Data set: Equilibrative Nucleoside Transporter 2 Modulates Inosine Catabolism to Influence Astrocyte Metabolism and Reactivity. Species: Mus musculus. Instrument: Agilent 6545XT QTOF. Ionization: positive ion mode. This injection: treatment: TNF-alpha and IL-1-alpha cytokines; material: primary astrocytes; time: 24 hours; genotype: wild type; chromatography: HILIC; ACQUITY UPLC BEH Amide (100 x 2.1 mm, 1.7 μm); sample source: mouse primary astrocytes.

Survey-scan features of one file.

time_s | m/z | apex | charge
142 | 231.043 | 1.2e4 | 1
142 | 227.048 | 8.2e3 | 1
142 | 84.045 | 7.4e3 | 1
142 | 116.016 | 6.8e3 | 1
142 | 116.107 | 5.7e3 | 1
142 | 147.077 | 3.3e3 | -
142 | 300.040 | 3.1e3 | 1
142 | 117.065 | 3.1e3 | -
142 | 303.185 | 1.6e3 | -
142 | 240.077 | 1.6e3 | -
142 | 133.043 | 3.0e3 | -
142 | 58.065 | 2.5e3 | -
142 | 185.038 | 1.9e3 | -
143 | 139.097 | 2.8e3 | -
143 | 128.016 | 1.4e3 | -
144 | 112.051 | 6.2e3 | -
144 | 220.118 | 4.5e3 | 1
144 | 242.099 | 2.3e3 | -
144 | 109.076 | 1.5e3 | -
145 | 138.091 | 4.5e3 | -
145 | 81.045 | 1.8e3 | -
145 | 500.137 | 4.2e3 | 1
146 | 150.077 | 1.8e3 | -
146 | 128.953 | 2.2e3 | -
147 | 189.033 | 5.0e3 | -
147 | 282.119 | 1.9e3 | 1
148 | 146.165 | 6.6e3 | -
148 | 335.106 | 2.8e3 | 1
148 | 122.081 | 6.4e3 | -
149 | 187.071 | 7.3e3 | -
149 | 139.123 | 4.7e3 | -
149 | 292.096 | 1.6e3 | -
149 | 86.096 | 5.2e4 | 1
149 | 200.095 | 9.2e3 | -
150 | 216.042 | 1.7e5 | 1
150 | 170.037 | 1.5e5 | 1
150 | 199.016 | 4.8e4 | 1
150 | 157.005 | 2.3e4 | 1
150 | 135.068 | 9.8e3 | -
150 | 132.102 | 6.5e3 | 1
150 | 181.005 | 5.9e3 | -
150 | 153.010 | 5.5e3 | 1
150 | 260.006 | 4.4e3 | 1
150 | 134.060 | 4.3e3 | -
150 | 129.010 | 2.9e3 | -
150 | 158.118 | 2.9e3 | -
150 | 183.002 | 2.0e3 | -
150 | 94.041 | 1.7e3 | -
150 | 69.070 | 1.6e3 | -
150 | 107.049 | 1.6e3 | -
150 | 125.015 | 1.6e3 | -
150 | 89.108 | 9.6e3 | -
150 | 99.081 | 2.9e3 | -
150 | 104.071 | 2.4e3 | -
150 | 106.066 | 1.6e3 | -
150 | 155.026 | 1.6e3 | -
150 | 77.038 | 1.4e3 | -
151 | 342.123 | 9.4e3 | 1
151 | 141.138 | 6.9e3 | 1
151 | 84.081 | 4.2e4 | -
151 | 215.223 | 4.1e4 | -
151 | 203.223 | 6.8e3 | 1
151 | 127.123 | 6.5e3 | 1
151 | 97.065 | 1.6e3 | -
151 | 110.096 | 1.4e3 | -
152 | 204.044 | 2.2e4 | 1
152 | 101.017 | 1.2e4 | -
152 | 133.032 | 2.3e3 | -
152 | 56.049 | 1.9e3 | -
152 | 104.053 | 1.9e3 | -
152 | 150.058 | 1.6e3 | -
152 | 227.223 | 4.9e4 | 1
152 | 158.165 | 2.2e4 | -
152 | 86.060 | 4.9e3 | -
152 | 112.112 | 4.0e3 | -
152 | 93.011 | 3.3e3 | -
152 | 198.087 | 2.9e3 | -
152 | 138.066 | 2.3e3 | -
153 | 218.139 | 3.6e4 | 1
153 | 129.139 | 1.1e4 | -
153 | 98.096 | 7.2e3 | -
153 | 115.123 | 3.3e3 | -
153 | 330.059 | 1.0e4 | 1
153 | 203.049 | 4.9e3 | -
153 | 85.028 | 3.8e3 | -
153 | 171.077 | 3.6e3 | -
153 | 198.196 | 1.5e3 | -
153 | 300.100 | 1.4e3 | -
154 | 336.068 | 2.9e4 | 1
154 | 358.049 | 9.2e3 | 1
154 | 221.059 | 3.3e3 | -
154 | 305.025 | 2.4e3 | -
154 | 159.168 | 1.8e3 | -
154 | 59.061 | 2.2e3 | -
154 | 85.085 | 1.7e3 | -
155 | 139.051 | 7.8e3 | -
155 | 121.040 | 1.8e3 | -
155 | 95.060 | 2.2e3 | -
155 | 277.061 | 2.0e3 | -
156 | 239.106 | 5.3e4 | 1
156 | 261.088 | 6.3e3 | 1
156 | 141.065 | 5.4e3 | -
156 | 130.050 | 1.9e3 | -
156 | 102.055 | 1.6e3 | -
158 | 224.128 | 4.5e3 | -
158 | 130.159 | 1.7e3 | -
158 | 197.176 | 1.8e3 | -
159 | 186.087 | 3.9e3 | -
159 | 342.195 | 1.5e3 | -
159 | 111.091 | 7.7e3 | 1
160 | 144.102 | 1.4e3 | -
160 | 118.087 | 7.3e5 | 1
160 | 204.116 | 3.0e4 | 1
160 | 187.090 | 8.4e3 | 1
160 | 156.048 | 6.4e3 | 1
160 | 173.074 | 5.8e3 | 1
160 | 170.129 | 4.5e3 | 1
160 | 89.042 | 3.0e3 | -
160 | 114.037 | 1.5e3 | -
161 | 260.069 | 6.1e3 | 1
161 | 201.100 | 2.0e3 | -
163 | 273.174 | 2.7e4 | 1
163 | 90.091 | 6.1e3 | -
164 | 136.075 | 4.7e3 | -
164 | 182.081 | 2.5e3 | -
164 | 251.036 | 1.7e3 | -
164 | 523.046 | 1.5e3 | -
165 | 148.004 | 5.4e3 | -
165 | 165.054 | 2.6e3 | -
165 | 130.050 | 5.1e3 | -
165 | 211.069 | 2.7e3 | -
165 | 97.076 | 2.2e3 | -
165 | 84.045 | 2.2e3 | -
166 | 74.096 | 1.4e4 | 1
166 | 83.060 | 2.5e3 | -
166 | 103.086 | 2.1e3 | -
166 | 129.102 | 5.5e3 | -
167 | 174.160 | 2.8e3 | -
167 | 266.233 | 1.7e3 | 1
167 | 169.985 | 6.6e3 | -
168 | 99.092 | 4.3e3 | -
168 | 276.138 | 2.2e3 | 1
168 | 72.081 | 8.4e3 | 1
168 | 262.164 | 6.2e3 | 1
169 | 138.055 | 4.0e3 | -
169 | 215.223 | 2.1e4 | 1
169 | 129.139 | 6.6e3 | -
169 | 146.165 | 5.4e3 | 1
169 | 203.223 | 3.3e3 | -
169 | 112.112 | 2.4e3 | -
169 | 229.155 | 2.3e3 | -
169 | 185.960 | 1.5e3 | -
170 | 204.123 | 1.6e4 | 1
170 | 170.129 | 1.1e4 | -
170 | 85.028 | 2.9e3 | -
170 | 59.060 | 2.4e3 | -
170 | 241.154 | 1.5e3 | -
172 | 104.108 | 7.9e6 | 1
172 | 60.081 | 7.7e3 | -
172 | 88.076 | 4.4e3 | -
173 | 147.118 | 3.3e3 | -
174 | 148.114 | 1.6e4 | -
176 | 136.075 | 1.9e3 | -
177 | 85.028 | 4.9e3 | -
177 | 200.094 | 1.6e3 | -
177 | 204.123 | 3.3e4 | 1
177 | 118.086 | 6.4e3 | 1
178 | 72.081 | 1.2e4 | 1
179 | 141.065 | 1.5e3 | -
180 | 239.106 | 4.4e3 | 1
181 | 120.102 | 2.4e3 | -
181 | 261.088 | 1.9e3 | -
181 | 131.117 | 1.4e3 | -
182 | 398.032 | 1.8e3 | -
183 | 126.022 | 1.1e5 | 1
183 | 251.036 | 6.2e3 | -
183 | 773.075 | 4.7e3 | 1
183 | 523.047 | 3.7e3 | 1
183 | 108.012 | 3.0e3 | -
183 | 501.065 | 2.4e3 | -
183 | 148.004 | 8.0e3 | -
185 | 114.092 | 3.4e3 | -
185 | 260.069 | 2.6e3 | -
185 | 143.117 | 2.4e3 | -
186 | 200.175 | 1.4e4 | 1
186 | 157.134 | 7.9e3 | 1
186 | 59.060 | 2.0e3 | -
187 | 92.050 | 1.7e3 | -
187 | 137.071 | 9.6e4 | 1
187 | 94.065 | 3.3e3 | -
188 | 228.226 | 5.6e3 | -
188 | 70.065 | 4.3e3 | -
188 | 90.091 | 1.6e3 | -
189 | 116.071 | 6.3e4 | 1
189 | 224.128 | 5.1e3 | 1
189 | 83.060 | 2.1e3 | -
189 | 98.975 | 7.7e3 | -
189 | 111.091 | 3.4e3 | -
190 | 89.108 | 1.4e4 | -
190 | 147.169 | 1.6e3 | -
190 | 138.091 | 3.9e3 | -
191 | 159.168 | 2.7e3 | -
191 | 211.069 | 1.6e3 | -
191 | 130.050 | 6.2e3 | -
191 | 176.092 | 3.9e3 | 1
191 | 84.045 | 2.8e3 | -
191 | 99.081 | 2.1e3 | -
192 | 115.123 | 4.2e3 | -
192 | 128.953 | 3.2e3 | -
192 | 97.076 | 1.9e3 | -
193 | 158.165 | 3.3e4 | -
193 | 290.128 | 6.4e3 | 1
193 | 116.107 | 3.8e3 | -
193 | 86.060 | 1.6e3 | -
193 | 98.097 | 9.9e3 | -
193 | 125.107 | 1.9e3 | -
193 | 110.096 | 1.7e3 | -
194 | 227.223 | 6.3e4 | -
194 | 139.123 | 4.9e3 | -
194 | 144.927 | 2.2e3 | -
194 | 81.045 | 2.1e3 | -
194 | 215.223 | 1.1e5 | 1
194 | 84.081 | 6.8e4 | 1
194 | 129.139 | 3.2e4 | 1
194 | 146.165 | 2.8e4 | -
194 | 127.123 | 1.3e4 | 1
194 | 141.138 | 1.1e4 | 1
194 | 257.197 | 5.7e3 | 1
195 | 203.223 | 2.0e4 | 1
195 | 112.112 | 1.0e4 | 1
195 | 160.901 | 4.1e3 | -
195 | 198.197 | 2.4e3 | 1
196 | 314.786 | 4.6e3 | -
196 | 370.753 | 2.9e3 | -
196 | 452.698 | 2.1e3 | -
196 | 412.764 | 2.6e3 | -
197 | 176.876 | 1.3e5 | 1
197 | 94.930 | 1.9e4 | -
197 | 96.928 | 2.4e3 | -
197 | 330.818 | 2.3e3 | -
197 | 526.772 | 2.1e3 | -
197 | 510.740 | 1.8e3 | -
197 | 428.794 | 1.5e3 | -
197 | 290.883 | 3.3e3 | -
197 | 192.907 | 1.8e3 | -
197 | 608.717 | 1.5e3 | -
198 | 568.782 | 6.7e3 | 1
198 | 372.829 | 5.5e3 | -
198 | 470.805 | 4.2e3 | -
198 | 486.836 | 1.8e3 | -
198 | 472.804 | 1.8e3 | -
198 | 374.827 | 1.6e3 | -
198 | 666.759 | 7.8e3 | 1
198 | 764.736 | 6.0e3 | 1
198 | 235.920 | 2.3e3 | -
199 | 862.711 | 3.0e3 | 1
199 | 136.940 | 1.5e5 | 1
199 | 960.689 | 3.5e3 | 1
199 | 1060.662 | 1.7e3 | -
200 | 234.917 | 1.0e5 | -
200 | 236.915 | 1.3e4 | 1
200 | 630.820 | 3.1e3 | -
200 | 1158.640 | 1.8e3 | 1
200 | 1156.642 | 1.5e3 | 1
200 | 1058.665 | 1.4e3 | 1
200 | 332.895 | 1.3e5 | 1
200 | 726.799 | 4.8e3 | -
201 | 626.825 | 5.9e4 | 1
201 | 530.846 | 1.6e4 | -
201 | 430.871 | 1.0e4 | -
202 | 532.844 | 1.8e3 | -
202 | 336.890 | 1.6e3 | -
202 | 724.801 | 1.1e4 | -
202 | 822.777 | 7.9e3 | 1
202 | 920.754 | 5.7e3 | 1
202 | 432.868 | 3.0e3 | 1
202 | 629.825 | 1.9e3 | -
203 | 528.848 | 5.3e4 | 1
204 | 1020.728 | 2.2e3 | -
206 | 1018.730 | 2.5e3 | 1
206 | 1118.705 | 1.4e3 | -
222 | 610.850 | 6.2e3 | 1
222 | 512.873 | 6.1e3 | 1
222 | 708.826 | 1.9e3 | -
222 | 806.803 | 1.7e3 | 1
223 | 414.896 | 4.6e3 | 1
223 | 790.828 | 1.6e3 | -
223 | 316.920 | 2.1e4 | 1
223 | 218.943 | 1.2e4 | -
223 | 496.899 | 6.3e3 | -
223 | 578.902 | 4.7e3 | -
223 | 594.876 | 4.4e3 | -
223 | 398.922 | 3.2e3 | -
223 | 774.854 | 1.9e3 | -
223 | 220.941 | 1.5e3 | -
224 | 300.946 | 1.5e4 | -
224 | 464.951 | 6.4e3 | -
224 | 562.928 | 5.8e3 | -
224 | 480.925 | 4.6e3 | -
224 | 382.949 | 2.4e3 | -
224 | 808.936 | 1.9e3 | -
224 | 302.945 | 1.8e3 | -
224 | 546.954 | 5.5e3 | -
224 | 710.959 | 3.3e3 | -
224 | 628.957 | 3.2e3 | -
224 | 792.962 | 2.4e3 | -
224 | 874.965 | 1.7e3 | -
224 | 956.967 | 1.6e3 | -
226 | 1007.023 | 2.9e3 | 1
226 | 1089.025 | 1.4e3 | 1
227 | 515.007 | 1.9e4 | 1
227 | 679.013 | 1.3e4 | 1
227 | 597.010 | 1.1e4 | 1
227 | 761.015 | 1.0e4 | 1
227 | 843.018 | 5.3e3 | 1
227 | 925.020 | 4.6e3 | 1
227 | 268.999 | 8.7e4 | 1
227 | 104.993 | 3.1e4 | 1
227 | 186.995 | 2.0e4 | 1
227 | 433.004 | 1.8e4 | 1
227 | 530.980 | 9.5e3 | 1
227 | 694.986 | 6.3e3 | 1
227 | 612.983 | 5.5e3 | 1
227 | 776.989 | 4.3e3 | 1
227 | 351.001 | 2.9e3 | -
227 | 858.991 | 2.8e3 | 1
227 | 940.994 | 2.7e3 | 1
227 | 784.975 | 1.9e3 | -
227 | 702.973 | 1.8e3 | -
227 | 620.970 | 1.6e3 | -
228 | 284.972 | 3.7e4 | 1
228 | 448.977 | 9.6e3 | 1
228 | 202.969 | 7.9e3 | -
228 | 292.959 | 4.8e3 | -
228 | 546.954 | 4.1e3 | -
228 | 366.974 | 3.0e3 | -
228 | 710.959 | 2.6e3 | 1
228 | 628.957 | 2.3e3 | 1
228 | 538.967 | 2.2e3 | -
228 | 456.965 | 2.0e3 | -
228 | 636.944 | 2.0e3 | -
228 | 718.946 | 1.9e3 | -
228 | 800.949 | 1.8e3 | -
228 | 808.936 | 1.4e3 | -
228 | 128.953 | 1.2e4 | -
228 | 300.946 | 9.8e3 | 1
228 | 464.952 | 3.8e3 | 1
228 | 120.966 | 3.7e3 | -
228 | 554.941 | 2.4e3 | -
228 | 472.938 | 2.0e3 | -
228 | 382.948 | 1.7e3 | -
228 | 562.928 | 1.7e3 | -
228 | 726.934 | 1.5e3 | -
228 | 644.930 | 1.4e3 | -
229 | 308.933 | 6.4e3 | 1
229 | 218.943 | 5.3e3 | -
229 | 570.915 | 2.0e3 | -
229 | 480.925 | 1.8e3 | -
229 | 488.912 | 1.6e3 | -
229 | 136.940 | 1.9e4 | -
229 | 324.907 | 4.9e3 | -
229 | 316.919 | 3.0e3 | -
229 | 138.938 | 2.5e3 | -
229 | 78.956 | 1.6e3 | -
230 | 144.927 | 2.0e4 | -
230 | 332.894 | 1.5e3 | -
230 | 94.930 | 4.4e3 | -
230 | 162.899 | 2.8e3 | -
231 | 160.901 | 2.8e4 | -
232 | 176.875 | 1.4e4 | -
232 | 178.873 | 2.9e3 | -
232 | 266.865 | 1.4e3 | -
234 | 282.839 | 1.6e3 | -
239 | 146.118 | 2.8e4 | 1
240 | 87.045 | 5.6e3 | 1
241 | 84.045 | 5.2e4 | 1
241 | 130.050 | 1.5e4 | 1
241 | 102.055 | 1.9e3 | -
242 | 385.128 | 2.9e3 | -
244 | 160.134 | 9.1e3 | 1
246 | 221.018 | 1.4e4 | 1
247 | 280.093 | 1.1e5 | 1
247 | 236.993 | 2.2e4 | 1
247 | 537.194 | 1.0e4 | 1
247 | 400.039 | 6.6e3 | 1
247 | 523.198 | 2.2e3 | 1
247 | 258.111 | 2.1e6 | 1
247 | 296.067 | 4.0e5 | 1
247 | 104.107 | 2.1e5 | 1
247 | 184.073 | 4.3e4 | 1
247 | 553.169 | 3.9e4 | 1
247 | 86.096 | 3.0e4 | 1
247 | 125.000 | 2.3e4 | -
247 | 515.212 | 1.1e4 | 1
247 | 284.106 | 9.5e3 | 1
247 | 166.063 | 8.3e3 | 1
247 | 442.086 | 3.6e3 | 1
247 | 98.985 | 2.9e3 | -
247 | 386.120 | 2.2e3 | 1
247 | 810.270 | 1.8e3 | -
